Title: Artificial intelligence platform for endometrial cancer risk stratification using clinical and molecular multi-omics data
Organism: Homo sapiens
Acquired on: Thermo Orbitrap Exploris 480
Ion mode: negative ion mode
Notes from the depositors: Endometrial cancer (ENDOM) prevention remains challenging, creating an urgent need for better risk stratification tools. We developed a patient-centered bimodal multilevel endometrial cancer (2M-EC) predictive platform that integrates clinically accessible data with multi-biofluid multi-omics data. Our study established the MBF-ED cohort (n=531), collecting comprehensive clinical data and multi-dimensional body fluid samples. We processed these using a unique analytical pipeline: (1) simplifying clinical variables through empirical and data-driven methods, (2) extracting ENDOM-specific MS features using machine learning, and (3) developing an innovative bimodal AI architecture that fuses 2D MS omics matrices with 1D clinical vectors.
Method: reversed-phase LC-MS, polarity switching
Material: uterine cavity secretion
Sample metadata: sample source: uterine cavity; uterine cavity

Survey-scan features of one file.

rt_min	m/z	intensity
10.71	474.362	7.8e5
10.72	113.926	3.1e6
10.72	204.940	2.3e6
10.72	827.563	2.0e6
10.72	200.940	9.5e5
10.72	844.603	4.1e5
10.73	740.523	2.7e6
10.73	202.940	1.8e6
10.73	117.919	1.7e6
10.73	114.934	1.7e6
10.73	203.941	9.9e5
10.73	437.268	9.9e5
10.73	118.927	9.4e5
10.73	852.574	6.7e5
10.73	714.508	5.3e5
10.73	158.967	4.6e5
10.73	158.969	4.6e5
10.73	124.984	4.0e5
10.73	750.544	3.8e5
10.73	83.931	3.7e5
10.74	136.892	4.0e6
10.74	524.300	3.9e6
10.74	117.929	3.6e6
10.74	599.320	2.4e6
10.74	433.345	1.5e6
10.74	135.895	1.4e6
10.74	205.878	9.5e5
10.74	137.987	9.4e5
10.74	95.976	8.3e5
10.74	150.890	7.7e5
10.74	132.900	7.0e5
10.74	206.851	6.6e5
10.74	118.993	6.2e5
10.74	821.571	5.2e5
10.74	137.892	4.4e5
10.74	211.850	4.2e5
10.74	470.151	4.1e5
10.74	159.919	4.0e5
10.75	826.560	3.4e6
10.75	207.878	1.5e6
10.75	180.860	1.2e6
10.75	162.914	1.2e6
10.75	212.850	1.1e6
10.75	201.880	1.0e6
10.75	204.879	9.5e5
10.75	174.861	9.1e5
10.75	178.859	9.1e5
10.75	177.860	9.1e5
10.75	209.850	8.8e5
10.75	239.868	8.1e5
10.75	208.849	6.9e5
10.75	176.859	6.6e5
10.75	209.880	6.6e5
10.75	206.879	6.0e5
10.75	203.878	5.4e5
10.75	237.868	4.4e5
10.75	214.852	4.2e5
10.75	341.999	4.1e5
10.75	236.869	4.1e5
10.75	182.857	4.0e5
10.75	214.846	3.8e5
10.76	238.078	2.2e6
10.76	230.062	2.2e6
10.76	252.364	2.1e6
10.76	469.544	1.8e6
10.76	481.058	1.7e6
10.76	216.854	1.3e6
10.76	606.075	1.3e6
10.76	201.859	1.2e6
10.76	239.085	1.1e6
10.76	477.541	1.0e6
10.76	258.901	9.1e5
10.76	210.849	8.6e5
10.76	300.039	8.5e5
10.76	458.030	7.9e5
10.76	359.990	7.6e5
10.76	302.534	7.2e5
10.76	198.864	6.4e5
10.76	266.018	6.4e5
10.76	182.862	6.4e5
10.76	177.909	6.1e5
10.76	79.957	6.1e5
10.76	225.070	6.0e5
10.76	246.824	5.1e5
10.76	493.555	5.0e5
10.76	179.861	4.9e5
10.76	244.823	4.4e5
10.76	325.166	4.2e5
10.76	246.075	4.1e5
10.76	88.004	4.0e5
10.77	191.020	4.2e6
10.77	419.988	2.7e6
10.77	110.025	2.1e6
10.77	113.024	1.9e6
10.77	505.069	1.6e6
10.77	489.055	1.6e6
10.77	522.284	1.5e6
10.77	128.035	1.5e6
10.77	215.012	1.4e6
10.77	284.041	1.2e6
10.77	159.528	1.2e6
10.77	111.009	1.2e6
10.77	497.167	1.1e6
10.77	241.072	1.0e6
10.77	348.001	9.3e5
10.77	347.004	8.8e5
10.77	568.606	8.8e5
10.77	336.377	8.6e5
10.77	413.531	7.9e5
10.77	196.062	7.7e5
10.77	332.174	7.4e5
10.77	325.701	7.2e5
10.77	321.220	7.1e5
10.77	172.062	7.1e5
10.77	565.048	7.1e5
10.77	513.065	7.0e5
10.77	111.020	6.7e5
10.77	497.070	6.5e5
10.77	485.558	6.5e5
10.77	697.267	6.4e5
10.77	167.997	6.3e5
10.77	550.309	5.8e5
10.77	402.017	5.7e5
10.77	124.007	5.7e5
10.77	312.694	5.6e5
10.77	320.369	5.4e5
10.77	488.563	5.3e5
10.77	318.025	4.5e5
10.77	457.539	4.4e5
10.77	87.009	4.3e5
10.77	196.885	4.1e5
10.77	342.513	4.1e5
10.77	172.998	3.9e5
10.77	348.999	3.8e5
10.79	289.010	2.2e6
10.79	325.520	2.0e6
10.79	323.029	1.7e6
10.79	403.556	1.6e6
10.79	216.051	1.6e6
10.79	377.034	1.4e6
10.79	175.025	1.3e6
10.79	349.251	7.0e5
10.79	390.041	6.8e5
10.79	346.056	6.3e5
10.79	85.029	6.0e5
10.79	652.046	5.7e5
10.79	808.512	5.4e5
10.79	467.067	5.3e5
10.79	360.048	5.2e5
10.79	146.046	4.8e5
10.79	512.574	4.5e5
10.79	401.186	4.2e5
10.79	540.054	4.2e5
10.79	482.962	4.1e5
10.79	499.061	4.0e5
10.79	272.089	3.8e5
10.79	464.315	3.8e5
10.79	255.088	3.7e5
10.79	128.527	3.7e5
10.79	161.886	3.7e5
10.80	601.009	4.1e6
10.80	78.959	2.3e6
10.80	306.077	8.0e5
10.80	442.017	7.4e5
10.80	181.938	5.0e5
10.80	546.282	5.0e5
10.80	424.977	4.3e5
10.80	480.536	4.2e5
10.80	500.047	4.1e5
10.80	194.883	3.9e5
10.80	246.941	3.8e5
10.81	300.001	3.0e6
10.81	622.991	2.2e6
10.81	364.026	1.3e6
10.81	297.244	9.1e5
10.81	243.953	8.5e5
10.81	98.956	8.4e5
10.81	271.228	7.1e5
10.81	194.906	6.6e5
10.81	299.259	6.1e5
10.81	269.212	5.7e5
10.81	313.239	4.4e5
10.81	311.223	4.3e5
10.81	185.911	4.3e5
10.81	508.341	4.0e5
10.81	196.879	3.7e5
10.82	303.233	3.1e6
10.82	527.971	2.1e6
10.82	480.310	1.7e6
10.82	186.929	1.4e6
10.82	549.953	9.8e5
10.82	816.576	9.6e5
10.82	164.889	7.5e5
10.82	386.008	7.3e5
10.82	254.917	7.1e5
10.82	305.249	6.1e5
10.82	365.268	6.0e5
10.82	644.973	5.9e5
10.82	310.992	5.4e5
10.82	742.535	5.3e5
10.82	204.904	5.1e5
10.82	818.590	5.0e5
10.82	478.294	4.9e5
10.82	582.378	4.8e5
10.82	327.233	4.7e5
10.82	295.228	4.5e5
10.82	429.215	4.4e5
10.82	162.889	4.3e5
10.82	500.278	4.2e5
10.82	161.890	3.9e5
10.82	544.267	3.7e5
10.83	200.945	2.8e6
10.83	268.933	9.5e5
10.83	129.976	9.0e5
10.83	554.347	6.7e5
10.83	337.236	5.4e5
10.83	276.992	5.2e5
10.83	358.995	4.5e5
10.83	350.935	4.3e5
10.83	209.004	4.3e5
10.83	558.900	4.1e5
10.83	201.905	3.9e5
10.84	282.948	1.3e6
10.84	448.004	1.1e6
10.84	291.008	1.1e6
10.85	73.030	5.4e5
10.85	364.950	4.3e5
10.85	174.002	4.3e5
10.86	74.025	1.3e6
10.86	373.011	1.0e6
10.86	87.045	4.8e5
10.87	96.970	1.7e6
10.87	134.047	7.4e5
10.87	332.996	7.0e5
10.88	101.061	1.6e6
10.88	455.014	4.8e5
10.90	511.017	3.8e5
10.91	347.012	8.9e5
10.91	88.988	8.1e5
10.91	274.976	7.5e5
10.91	356.979	6.5e5
10.91	342.964	3.8e5
10.91	99.006	3.7e5
10.92	96.970	2.1e6
10.92	141.053	4.3e5
10.92	141.024	3.7e5
10.96	447.035	5.7e5
10.96	161.011	5.6e5
10.96	325.017	4.2e5
10.97	283.029	2.5e6
10.97	187.010	1.3e6
10.97	365.032	9.5e5
10.97	115.076	8.3e5
10.98	340.994	1.0e6
10.98	366.993	7.5e5
10.98	276.931	4.2e5
10.98	156.991	4.0e5
10.98	530.999	3.8e5
11.00	381.009	3.5e6
11.00	220.996	2.0e6
11.00	359.015	1.9e6
11.00	284.990	1.0e6
11.00	448.996	6.8e5
11.00	176.988	6.0e5
11.00	441.018	5.0e5
11.01	456.995	1.2e6
11.01	538.998	9.2e5
11.01	334.977	8.0e5
11.01	360.976	6.0e5
11.01	498.984	4.1e5
11.02	231.978	1.6e6
11.02	317.976	9.1e5
11.02	143.991	6.4e5
11.02	393.963	6.1e5
11.02	392.965	5.7e5
11.02	621.001	4.1e5
11.02	627.018	4.0e5
11.03	236.971	4.2e6
11.03	316.979	8.0e5
11.03	238.969	6.5e5
11.03	399.980	5.1e5
11.03	271.940	4.1e5
11.03	360.017	4.0e5
11.04	398.982	5.2e5
11.05	101.061	1.1e6
11.05	545.015	7.4e5
11.07	96.970	1.3e6
11.08	240.969	4.5e5
11.10	89.024	2.4e6
11.16	116.972	5.0e5
11.22	96.970	1.4e6
11.22	103.040	7.8e5
11.26	115.921	8.4e5
11.28	103.040	9.5e5
11.33	103.040	9.1e5
11.34	116.972	6.5e5
11.40	78.959	1.1e6
11.41	116.972	6.6e5
11.41	121.029	4.7e5
11.44	101.061	7.3e5
11.50	96.970	1.8e6
11.57	101.061	7.4e5
11.63	134.047	4.7e5
11.64	78.959	1.1e6
11.64	75.009	3.7e5
11.69	101.061	6.2e5
11.76	115.921	4.7e5
11.83	121.029	5.1e5
11.94	101.061	5.6e5
